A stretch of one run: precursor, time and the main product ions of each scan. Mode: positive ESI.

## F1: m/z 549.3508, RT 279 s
549.3501 (33), 547.3595 (14), 547.3042 (9), 425.2680 (18), 424.2677 (17), 301.1903 (18), 300.1862 (100), 299.1776 (42), 169.0863 (5), 137.0602 (6)

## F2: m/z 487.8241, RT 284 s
472.0831 (24), 454.0741 (27), 215.1436 (13), 187.9838 (100), 169.9747 (31), 143.0865 (10), 129.1014 (18), 102.0563 (11), 86.0975 (18), 84.0799 (11)

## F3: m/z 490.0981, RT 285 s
473.0891 (15), 472.0854 (30), 456.0713 (15), 454.0704 (38), 404.2832 (34), 387.2791 (22), 386.2729 (44), 242.1841 (15), 187.9834 (100), 169.9728 (19)

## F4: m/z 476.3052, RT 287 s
476.3062 (100), 459.3000 (15), 458.2934 (61), 440.2793 (10), 287.1171 (8), 269.1068 (5), 197.0834 (10), 161.0952 (7), 137.0576 (8), 123.0423 (17)

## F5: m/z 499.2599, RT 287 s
499.2632 (16), 323.1408 (11), 306.1330 (13), 305.1303 (100), 288.1219 (10), 287.1193 (68), 270.1109 (6), 269.1088 (40), 251.0981 (7), 231.0932 (4)

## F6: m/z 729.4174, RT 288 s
517.2728 (3), 501.2628 (5), 500.2662 (22), 499.2625 (100), 323.1406 (4), 306.1351 (6), 305.1302 (49), 288.1231 (3), 287.1198 (16), 269.1096 (13)

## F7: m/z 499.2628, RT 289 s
499.2627 (10), 323.1418 (10), 306.1325 (19), 305.1291 (100), 288.1240 (11), 287.1192 (53), 270.1114 (8), 269.1081 (41), 251.0974 (9), 231.0932 (5)

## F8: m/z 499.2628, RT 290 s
499.2603 (9), 497.2909 (11), 323.1460 (11), 306.1319 (15), 305.1301 (100), 288.1265 (10), 287.1198 (55), 281.1076 (11), 269.1111 (27), 123.0452 (11)

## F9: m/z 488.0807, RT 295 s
472.0690 (7), 471.0764 (8), 470.0709 (37), 452.0628 (8), 283.0903 (7), 189.9809 (7), 188.9877 (7), 187.9849 (100), 169.9737 (41), 141.9796 (9)

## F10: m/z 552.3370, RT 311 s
552.3380 (100), 549.3702 (5), 536.3290 (5), 535.3323 (15), 534.3248 (33), 516.3217 (6), 386.2683 (3), 251.0921 (4), 237.1103 (4), 181.0854 (4)

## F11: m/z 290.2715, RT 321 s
290.2713 (39), 273.1881 (7), 243.2535 (17), 242.2515 (100), 144.0826 (8), 139.0102 (6), 133.1015 (9), 123.1166 (8), 118.0881 (7), 88.0756 (19)

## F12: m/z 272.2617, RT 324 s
272.2599 (28), 256.2664 (14), 255.2551 (17), 254.2514 (100), 119.0879 (6), 118.0883 (4), 106.0875 (6), 100.0752 (19), 88.0766 (10), 86.0604 (10)

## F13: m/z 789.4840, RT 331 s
621.3750 (11), 620.3738 (17), 489.2738 (12), 417.2602 (11), 416.2584 (62), 317.1896 (100), 247.1471 (33), 243.1368 (37), 219.1515 (13), 120.0814 (53)

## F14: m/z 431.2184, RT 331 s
429.2826 (21), 159.1165 (7), 152.1066 (9), 151.0741 (7), 136.0624 (27), 134.0694 (26), 133.0644 (100), 120.0814 (24), 117.0714 (7), 105.0696 (10)

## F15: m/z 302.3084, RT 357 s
302.3094 (100), 284.2987 (20), 143.0894 (5), 106.0861 (7), 102.0922 (5), 88.0737 (8)

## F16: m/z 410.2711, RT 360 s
410.2675 (6), 392.2568 (3), 336.2318 (4), 257.2692 (3), 256.2656 (22), 239.2590 (13), 238.2542 (100), 155.0106 (6), 84.0820 (3)

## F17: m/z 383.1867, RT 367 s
383.1874 (100), 381.2775 (10), 381.2420 (6), 255.1233 (9), 140.9624 (6), 137.0985 (7), 137.0571 (8), 123.1175 (6), 109.0664 (6), 97.0634 (6)

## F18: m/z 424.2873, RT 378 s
424.2841 (10), 350.2461 (7), 271.2899 (4), 270.2812 (32), 253.2739 (14), 252.2706 (100), 223.0942 (6), 174.1252 (4), 155.0114 (7), 84.0797 (4)

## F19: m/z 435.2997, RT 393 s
261.1347 (9), 255.1589 (5), 217.1096 (6), 173.0816 (18), 163.1327 (20), 157.0870 (24), 155.0715 (100), 145.1233 (5), 111.0442 (24), 89.0581 (11)

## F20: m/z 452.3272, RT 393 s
449.2889 (22), 317.1970 (38), 261.1331 (29), 217.1101 (30), 173.0822 (54), 163.1341 (100), 155.0726 (89), 155.0106 (24), 145.1246 (59), 111.0443 (30)

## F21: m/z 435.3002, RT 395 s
217.1106 (11), 173.0823 (22), 163.1339 (23), 157.0855 (13), 156.0730 (9), 155.0710 (100), 145.1228 (9), 111.0435 (11), 107.0703 (8), 89.0604 (12)

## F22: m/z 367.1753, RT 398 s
367.1710 (5), 365.2745 (100), 348.2663 (6), 347.2624 (16), 237.1107 (4), 165.0908 (7), 149.1344 (5), 121.0996 (6)

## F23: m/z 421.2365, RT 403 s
421.2375 (100), 419.1857 (11), 351.1810 (7), 341.2698 (5), 322.1474 (15), 321.1445 (65), 221.0577 (32), 203.0442 (16), 146.9825 (59), 123.0423 (6)

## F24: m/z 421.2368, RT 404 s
421.2364 (100), 419.1857 (16), 322.1513 (10), 321.1466 (68), 222.0613 (4), 221.0567 (44), 212.1714 (7), 203.0452 (19), 146.9837 (33), 123.0422 (4)

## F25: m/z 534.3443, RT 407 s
534.3425 (100), 532.3535 (1), 531.3381 (4), 265.1065 (1), 233.0741 (2), 177.1160 (3), 133.0858 (4), 123.0402 (2), 102.0675 (2), 89.0597 (1)

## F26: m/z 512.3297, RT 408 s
512.3290 (100), 509.8304 (2), 509.3236 (3), 428.2257 (2), 312.2924 (4), 251.1279 (2), 193.0864 (2), 133.0873 (5), 123.0396 (2), 89.0602 (3)

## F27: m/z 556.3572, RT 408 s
556.3563 (100), 553.3528 (3), 237.1130 (1), 177.1142 (3), 166.0916 (1), 144.0768 (2), 133.0875 (3), 123.0428 (2), 102.0687 (1), 89.0601 (4)

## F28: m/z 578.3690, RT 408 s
578.3702 (100), 576.3628 (2), 575.3472 (2), 494.2673 (1), 221.1404 (2), 210.1155 (1), 181.0824 (1), 155.0995 (2), 133.0861 (5), 89.0611 (1)

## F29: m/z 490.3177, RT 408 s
490.3158 (100), 487.8126 (3), 487.3085 (4), 419.1768 (2), 403.7177 (3), 401.1792 (2), 177.1122 (4), 144.0804 (2), 133.0854 (7), 89.0601 (5)

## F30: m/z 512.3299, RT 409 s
512.3291 (100), 509.8214 (2), 509.3239 (3), 312.2965 (1), 177.1154 (2), 166.0905 (1), 144.0755 (1), 133.0860 (3), 102.0682 (1), 89.0592 (3)

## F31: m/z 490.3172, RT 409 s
490.3159 (100), 488.3078 (2), 487.8088 (4), 487.3035 (3), 403.2100 (1), 177.1115 (2), 144.0784 (3), 133.0863 (5), 124.0808 (1), 89.0597 (4)

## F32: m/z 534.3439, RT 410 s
534.3431 (100), 532.3364 (1), 531.8358 (1), 531.3388 (2), 337.2058 (1), 177.1133 (2), 144.0782 (2), 133.0866 (4), 102.0676 (1), 89.0602 (3)

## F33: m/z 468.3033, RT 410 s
468.3019 (100), 465.8070 (2), 465.2932 (5), 381.7017 (2), 381.1972 (4), 221.1390 (2), 177.1123 (2), 144.0765 (2), 133.0861 (7), 89.0606 (5)

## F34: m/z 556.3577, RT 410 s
556.3561 (100), 554.2902 (19), 553.8476 (3), 553.2870 (30), 525.2883 (3), 524.2838 (3), 523.2760 (7), 177.1137 (2), 133.0878 (5), 89.0588 (3)

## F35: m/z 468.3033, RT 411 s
468.3030 (100), 465.7948 (2), 465.2935 (4), 381.1965 (3), 353.2031 (2), 331.1791 (2), 177.1132 (3), 144.0773 (2), 133.0874 (4), 89.0600 (5)

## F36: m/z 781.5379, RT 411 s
781.5370 (100), 781.4211 (1)

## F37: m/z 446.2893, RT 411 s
446.2891 (100), 444.2900 (2), 443.7858 (2), 443.3002 (4), 359.1847 (4), 275.1146 (4), 133.0883 (4), 102.0684 (3), 89.0586 (6), 87.0456 (2)

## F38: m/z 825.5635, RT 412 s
825.5632 (100)

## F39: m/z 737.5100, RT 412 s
737.5098 (100)

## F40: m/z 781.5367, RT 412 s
781.5377 (100)

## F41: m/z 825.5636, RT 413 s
825.5637 (100), 825.3593 (1)

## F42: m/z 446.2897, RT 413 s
446.2903 (100), 444.3096 (8), 443.7751 (5), 443.3032 (14), 360.1825 (5), 321.1231 (5), 275.1129 (10), 217.1027 (5), 133.0857 (7), 89.0575 (5)

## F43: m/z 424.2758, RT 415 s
424.2796 (100), 353.2022 (14), 295.1557 (14), 237.1094 (36), 193.0845 (19), 181.0863 (15), 179.1044 (13), 149.1315 (16), 133.0875 (16), 123.0421 (15)

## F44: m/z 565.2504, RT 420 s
565.2509 (100), 563.3636 (7), 562.4041 (3), 562.3613 (1), 537.2537 (3), 521.2576 (2), 506.2421 (3), 493.2640 (2), 345.2398 (1), 237.1128 (1)

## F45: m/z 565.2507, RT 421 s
565.2501 (100), 563.3642 (14), 562.4088 (8), 562.3627 (5), 550.2327 (2), 507.2296 (2), 506.2408 (5), 267.1187 (3), 237.1155 (3), 197.0826 (2)

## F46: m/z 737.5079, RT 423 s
737.5098 (100), 735.7877 (6), 735.4605 (8), 688.9401 (5), 339.1427 (4), 317.1717 (4), 197.0767 (6)

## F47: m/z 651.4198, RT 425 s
651.4164 (100), 649.4526 (42), 648.7273 (6), 648.4686 (6), 648.3985 (8), 648.0646 (10), 647.7268 (7), 633.7263 (6), 293.1388 (6), 89.0585 (9)

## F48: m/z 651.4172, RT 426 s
651.4158 (100), 649.4563 (22), 648.4081 (8), 648.0803 (9), 647.7346 (5), 255.1195 (2), 133.0881 (4), 102.0683 (3), 97.0640 (3), 80.9481 (2)

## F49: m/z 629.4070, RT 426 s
629.4038 (100), 627.4380 (6), 627.3199 (4), 603.3718 (5), 600.3848 (4), 295.1529 (3), 255.1228 (3), 181.0864 (3), 133.0856 (3), 102.0672 (4)

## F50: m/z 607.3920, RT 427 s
607.3897 (100), 605.4330 (23), 604.3790 (5), 604.0396 (6), 588.6944 (3), 559.6784 (3), 505.3026 (3), 137.0594 (2), 133.0872 (8), 89.0600 (7)

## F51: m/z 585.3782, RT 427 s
585.3771 (100), 583.3751 (5), 255.1170 (3), 221.1153 (3), 177.1155 (4), 166.0872 (3), 133.0839 (5), 123.0418 (5), 113.0606 (3), 89.0602 (7)

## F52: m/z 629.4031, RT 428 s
629.4028 (100), 627.4294 (7), 626.3840 (4), 563.8564 (3), 295.1558 (3), 253.1434 (3), 195.1042 (3), 181.0839 (3), 166.0879 (5), 133.0864 (4)

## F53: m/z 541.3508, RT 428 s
541.3494 (100), 538.3868 (2), 323.1456 (2), 295.1582 (2), 251.1220 (3), 193.0762 (2), 139.0746 (2), 133.0839 (3), 123.0413 (2), 89.0597 (5)

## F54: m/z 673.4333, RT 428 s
673.4323 (100), 671.4247 (3), 670.4073 (4), 647.3979 (4), 607.3749 (5), 345.2462 (4), 177.1154 (3), 163.1154 (3), 133.0857 (4), 123.0394 (4)

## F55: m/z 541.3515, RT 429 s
541.3491 (100), 345.2438 (4), 295.1495 (3), 293.1357 (3), 239.0893 (3), 237.1131 (5), 177.1121 (4), 133.0887 (8), 124.0824 (3), 89.0597 (4)

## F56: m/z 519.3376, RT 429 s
519.3365 (100), 517.3774 (58), 516.3242 (5), 237.1126 (3), 195.1067 (5), 137.0579 (3), 133.0884 (4), 123.0829 (4), 123.0421 (5), 105.0707 (3)

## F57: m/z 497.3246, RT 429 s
497.3236 (100), 494.3119 (6), 279.1192 (3), 255.1221 (3), 237.1093 (5), 181.0849 (5), 177.1095 (3), 177.0891 (3), 133.0873 (4), 123.0422 (4)

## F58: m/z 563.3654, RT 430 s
563.3625 (100), 561.4012 (42), 394.2178 (2), 351.1823 (2), 237.1097 (3), 133.0840 (3), 124.0810 (2), 123.0798 (3), 123.0429 (2), 102.0677 (2)

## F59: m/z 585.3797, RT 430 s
585.3777 (100), 582.3757 (3), 559.3531 (2), 255.1196 (2), 177.1160 (2), 165.0920 (2), 157.1003 (2), 133.0901 (3), 123.0413 (2), 89.0605 (3)

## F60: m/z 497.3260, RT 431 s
497.3231 (100), 495.3580 (4), 494.8167 (4), 494.3113 (7), 251.1291 (5), 235.1311 (4), 209.0770 (5), 177.1139 (4), 133.0864 (8), 123.0427 (6)

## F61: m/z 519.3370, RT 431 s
519.3361 (100), 517.3762 (32), 516.3293 (5), 343.2216 (3), 321.2414 (2), 233.0757 (3), 177.1142 (5), 133.0863 (4), 97.0642 (3), 64.9767 (3)

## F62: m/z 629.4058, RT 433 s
629.4037 (100), 627.4313 (6), 626.3873 (2), 343.2241 (1), 255.1266 (1), 253.1442 (1), 177.1123 (2), 144.0775 (2), 133.0875 (3), 123.0430 (3)

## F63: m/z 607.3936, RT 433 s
607.3896 (100), 605.4294 (5), 604.8842 (1), 563.3583 (1), 379.1700 (1), 333.1886 (2), 237.1100 (1), 166.0901 (1), 146.0936 (1), 133.0855 (3)

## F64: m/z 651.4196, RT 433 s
651.4166 (100), 649.4590 (14), 632.7190 (1), 585.3838 (3), 343.2252 (2), 251.1279 (1), 144.0803 (2), 133.0807 (2), 89.0590 (4), 87.0449 (1)

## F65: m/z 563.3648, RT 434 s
563.3643 (100), 561.3987 (4), 560.3472 (1), 318.0634 (1), 197.0785 (1), 177.1156 (1), 133.0875 (3), 123.0434 (1), 102.0679 (1), 89.0586 (2)

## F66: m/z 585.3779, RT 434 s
585.3777 (100), 582.8627 (1), 209.0774 (1), 177.1138 (2), 144.0770 (1), 137.0573 (1), 133.0863 (3), 102.0669 (2), 89.0600 (3), 85.1015 (1)

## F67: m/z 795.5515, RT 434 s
795.5523 (100), 793.5471 (1), 761.4891 (1), 739.4698 (1), 279.1294 (1), 137.0561 (1), 133.0875 (1)

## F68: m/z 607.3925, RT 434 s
607.3904 (100), 605.4295 (14), 604.3789 (2), 541.8448 (2), 541.3470 (2), 331.1795 (2), 311.1624 (1), 177.1165 (3), 133.0888 (4), 89.0612 (2)

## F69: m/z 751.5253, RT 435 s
751.5255 (100), 749.5288 (1), 749.4724 (1), 717.9521 (1), 717.4595 (1), 255.1194 (1)

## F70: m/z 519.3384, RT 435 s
519.3378 (100), 517.3774 (10), 516.8271 (3), 516.3258 (2), 343.2300 (2), 251.0906 (1), 195.0978 (2), 133.0843 (2), 102.0689 (2), 89.0588 (5)

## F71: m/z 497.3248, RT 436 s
497.3230 (100), 495.3345 (2), 494.8183 (4), 494.3143 (5), 413.2949 (2), 209.0788 (4), 197.0800 (2), 181.0803 (3), 123.0429 (2), 89.0593 (3)

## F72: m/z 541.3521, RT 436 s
541.3517 (100), 539.3399 (2), 539.2939 (1), 538.3328 (2), 295.1563 (3), 181.0848 (1), 177.1163 (1), 133.0842 (3), 123.0418 (1), 89.0592 (1)

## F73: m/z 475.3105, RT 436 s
475.3109 (100), 473.3512 (34), 472.8045 (3), 472.3021 (5), 263.1266 (5), 137.0960 (3), 133.0877 (4), 121.1012 (5), 89.0606 (8)

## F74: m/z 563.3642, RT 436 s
563.3628 (100), 561.4013 (11), 561.1129 (2), 295.1555 (2), 197.0771 (1), 177.1093 (2), 133.0865 (1), 133.0647 (2), 111.0776 (1), 89.0613 (2)

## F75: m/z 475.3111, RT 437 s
475.3121 (100), 473.3511 (33), 472.2987 (5), 455.3195 (2), 233.0744 (3), 133.0897 (3), 123.0795 (2), 123.0425 (5), 119.0863 (3), 89.0597 (3)

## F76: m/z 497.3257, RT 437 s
497.3244 (100), 495.3233 (4), 494.8278 (3), 494.3163 (5), 289.1677 (2), 253.1076 (2), 237.1122 (5), 139.0744 (2), 133.0850 (2), 89.0610 (4)

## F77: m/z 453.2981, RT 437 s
453.2961 (100), 450.7916 (5), 450.2823 (7), 295.1500 (3), 237.1110 (3), 219.1001 (3), 209.0773 (7), 133.0871 (7), 123.0438 (7), 89.0601 (6)

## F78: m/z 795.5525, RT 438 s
795.5524 (100), 793.5402 (1), 271.1206 (1)

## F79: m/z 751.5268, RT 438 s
751.5262 (100), 749.5402 (1)

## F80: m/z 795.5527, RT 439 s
795.5526 (100), 761.4780 (1)

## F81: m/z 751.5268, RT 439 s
751.5261 (100), 751.3467 (1)

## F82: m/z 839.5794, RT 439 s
839.5790 (100), 239.1280 (1), 198.0858 (1), 177.0882 (1), 123.0397 (1)

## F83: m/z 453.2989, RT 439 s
453.3002 (100), 451.2968 (6), 450.7875 (16), 450.2905 (12), 333.1852 (7), 133.0827 (5), 123.0450 (7), 97.0656 (6), 89.0598 (8)

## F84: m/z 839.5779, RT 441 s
839.5779 (100), 178.0980 (1), 123.0392 (1)

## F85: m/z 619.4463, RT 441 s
619.4462 (100), 558.0212 (13), 540.0124 (39), 477.9953 (14), 475.9991 (10), 455.9893 (8), 415.9758 (5), 413.9813 (6), 393.9728 (7), 331.9549 (4)

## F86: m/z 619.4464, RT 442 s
619.4454 (100), 558.0213 (10), 541.0111 (4), 540.0120 (39), 477.9933 (14), 475.9961 (8), 455.9945 (7), 413.9803 (6), 393.9737 (7), 331.9565 (5)

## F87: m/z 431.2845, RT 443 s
431.2808 (100), 429.3010 (27), 428.7737 (22), 171.0075 (23)

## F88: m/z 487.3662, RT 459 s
487.3650 (100), 485.1168 (15), 223.0965 (6), 209.0798 (6), 181.0830 (7), 123.0416 (5)

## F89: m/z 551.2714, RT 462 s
551.2723 (100), 535.2757 (6), 533.2703 (4), 523.2685 (5), 495.2742 (3), 479.2474 (9), 478.2423 (14), 454.2466 (2), 422.2579 (3), 209.0809 (3)

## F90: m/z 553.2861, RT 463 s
553.2866 (100), 551.2680 (59), 550.6324 (4), 536.2833 (5), 535.2737 (14), 524.2865 (5), 479.2823 (5), 478.2416 (8), 237.1146 (6), 137.0585 (4)

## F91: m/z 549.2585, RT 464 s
549.2549 (100), 536.2797 (13), 535.2734 (43), 523.2881 (12), 521.2686 (53), 479.2416 (12), 478.2395 (43), 463.2456 (16), 435.2211 (12), 375.1718 (15)

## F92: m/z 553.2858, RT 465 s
553.2878 (100), 551.3691 (8), 551.2704 (77), 550.2583 (13), 535.2761 (21), 525.2793 (8), 522.2673 (9), 478.2410 (11), 295.1542 (11), 265.1082 (7)

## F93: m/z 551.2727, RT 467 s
551.2700 (100), 549.2524 (15), 548.3553 (5), 524.2792 (10), 523.2729 (27), 493.2579 (4), 423.2560 (6), 251.1258 (5), 211.0934 (5), 193.0842 (4)

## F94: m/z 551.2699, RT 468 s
551.2708 (100), 549.2457 (4), 524.2751 (16), 523.2762 (25), 495.2799 (6), 478.2456 (3), 463.2191 (4), 435.2301 (5), 307.1498 (3), 295.1560 (3)

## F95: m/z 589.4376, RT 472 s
589.4345 (100), 513.3535 (5), 195.1006 (7), 181.0869 (7), 123.0425 (9)

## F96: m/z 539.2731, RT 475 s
539.2712 (100), 479.2601 (4), 466.2502 (4), 337.1694 (3), 325.1613 (4), 295.1561 (6), 251.1218 (4), 237.1117 (4), 197.0795 (4), 181.0831 (4)

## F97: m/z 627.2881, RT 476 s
627.2847 (100), 625.2719 (69), 624.0407 (53), 568.2720 (21), 567.2660 (36), 565.2492 (26), 540.2784 (59), 539.2708 (21), 538.2604 (20), 495.2783 (18)

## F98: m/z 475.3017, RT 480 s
419.2398 (8), 364.1766 (17), 363.1765 (70), 308.1143 (17), 307.1114 (96), 252.0498 (13), 251.0489 (100), 175.0146 (3), 147.1165 (3), 123.0414 (3)

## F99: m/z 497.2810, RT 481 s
497.2830 (100), 495.3465 (3), 495.2761 (6), 442.2211 (6), 441.2219 (32), 309.1290 (3), 237.1090 (3), 221.1161 (5), 137.0566 (5), 123.0423 (5)

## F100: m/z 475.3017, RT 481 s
419.2380 (5), 364.1784 (19), 363.1754 (66), 308.1158 (17), 307.1120 (85), 269.0595 (3), 252.0523 (13), 251.0488 (100)

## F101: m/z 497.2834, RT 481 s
497.2850 (100), 442.2218 (11), 441.2205 (39), 295.1540 (4), 251.1314 (4), 251.0916 (4), 209.0801 (4), 195.0996 (4), 137.0578 (4), 123.0415 (10)

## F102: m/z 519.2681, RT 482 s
519.2664 (100), 517.3761 (3), 517.2593 (2), 363.1745 (8), 307.1116 (5), 271.1222 (2), 251.0507 (5), 223.1022 (3), 197.0824 (3), 181.0860 (3)

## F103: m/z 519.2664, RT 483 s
519.2651 (100), 517.3929 (4), 517.3458 (3), 462.2434 (6), 363.1778 (7), 307.1105 (6), 251.0495 (4), 235.1291 (3), 181.0844 (4), 123.0408 (4)

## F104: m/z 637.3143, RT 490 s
637.3187 (27), 582.2555 (28), 581.2490 (100), 525.1830 (28), 469.1186 (7), 394.0960 (6), 393.0898 (35), 337.0270 (30), 295.1161 (8), 239.0460 (9)

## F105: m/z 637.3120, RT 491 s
637.3101 (33), 582.2504 (40), 581.2438 (100), 526.1930 (14), 525.1870 (46), 469.1210 (14), 394.0916 (14), 393.0905 (56), 337.0296 (55), 239.0477 (14)

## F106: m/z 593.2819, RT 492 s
593.2814 (100), 535.2747 (6), 534.2723 (10), 533.2621 (18), 505.2359 (3), 461.2436 (4), 447.2151 (3), 251.1270 (3), 237.1109 (4), 123.0412 (3)

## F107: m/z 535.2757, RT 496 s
535.2766 (100), 497.2819 (5), 477.3208 (6), 255.1226 (8), 235.0891 (6), 197.0792 (6), 184.8910 (5), 183.0636 (7), 167.0719 (6), 123.0409 (10)

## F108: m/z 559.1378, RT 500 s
559.1345 (100), 557.3905 (5), 557.2943 (5), 301.2117 (4), 295.1519 (6), 235.1289 (4), 197.0790 (5), 195.1038 (6), 181.0867 (8), 123.0404 (10)

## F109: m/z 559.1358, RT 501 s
559.1396 (100), 357.0716 (5), 313.1635 (5), 311.1525 (5), 295.1410 (5), 197.0782 (8), 193.0836 (6), 183.0615 (4), 181.0820 (9), 123.0417 (9)

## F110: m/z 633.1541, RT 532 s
633.1548 (100), 357.0707 (8), 329.2510 (6), 327.1487 (7), 311.1534 (6), 267.1187 (6), 237.1114 (5), 209.0780 (6), 137.0569 (9), 123.0421 (10)

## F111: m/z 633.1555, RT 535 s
633.1564 (100), 631.4469 (4), 357.0740 (4), 355.0738 (5), 329.2451 (4), 237.1082 (5), 195.1039 (4), 181.0845 (4), 123.0415 (6), 73.0472 (4)

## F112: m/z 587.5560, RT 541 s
587.5526 (100), 325.1624 (6), 311.1491 (5), 255.1218 (6), 209.0787 (7), 197.0773 (5), 181.0851 (7), 179.1066 (7), 137.0576 (7), 123.0415 (13)

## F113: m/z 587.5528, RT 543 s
587.5531 (100), 585.2899 (7), 295.1533 (13), 251.0857 (6), 237.1085 (7), 209.0800 (7), 197.0789 (8), 195.1005 (11), 181.0864 (10), 123.0416 (22)

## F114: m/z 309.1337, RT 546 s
309.1317 (100), 251.1294 (81), 237.1125 (81), 184.8917 (47), 179.0678 (64), 116.1076 (56), 114.0932 (53), 109.0997 (60), 102.0908 (65), 83.0857 (93)

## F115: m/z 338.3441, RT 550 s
338.3440 (56), 149.1330 (55), 135.1170 (85), 121.1011 (75), 114.0912 (57), 107.0855 (58), 100.0756 (57), 97.1010 (94), 95.0858 (75), 83.0855 (100)

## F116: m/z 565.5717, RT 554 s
327.3391 (17), 311.3162 (23), 310.3128 (100), 309.3282 (17), 299.3089 (26), 283.2829 (27), 282.2816 (100), 281.2958 (18), 163.0714 (6), 123.0413 (8)

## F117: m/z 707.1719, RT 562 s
707.1751 (100), 367.1758 (4), 357.0793 (3), 356.0721 (3), 295.1512 (4), 271.1147 (4), 197.0806 (3), 181.0861 (4), 137.0552 (5), 123.0402 (5)

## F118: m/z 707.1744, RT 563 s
707.1752 (100), 369.1876 (3), 358.0709 (3), 355.0742 (4), 295.1526 (3), 237.1056 (2), 209.0767 (3), 181.0804 (3), 137.0579 (2), 123.0396 (2)

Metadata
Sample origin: Ceratotherium simum simum
Instrument: maXis
Preparation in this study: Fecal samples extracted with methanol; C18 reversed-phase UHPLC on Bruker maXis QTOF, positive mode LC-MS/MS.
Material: feces
Method: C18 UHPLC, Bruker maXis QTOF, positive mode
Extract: methanol
Title: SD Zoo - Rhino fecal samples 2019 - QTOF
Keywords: rhino, transition, fecal metabolome
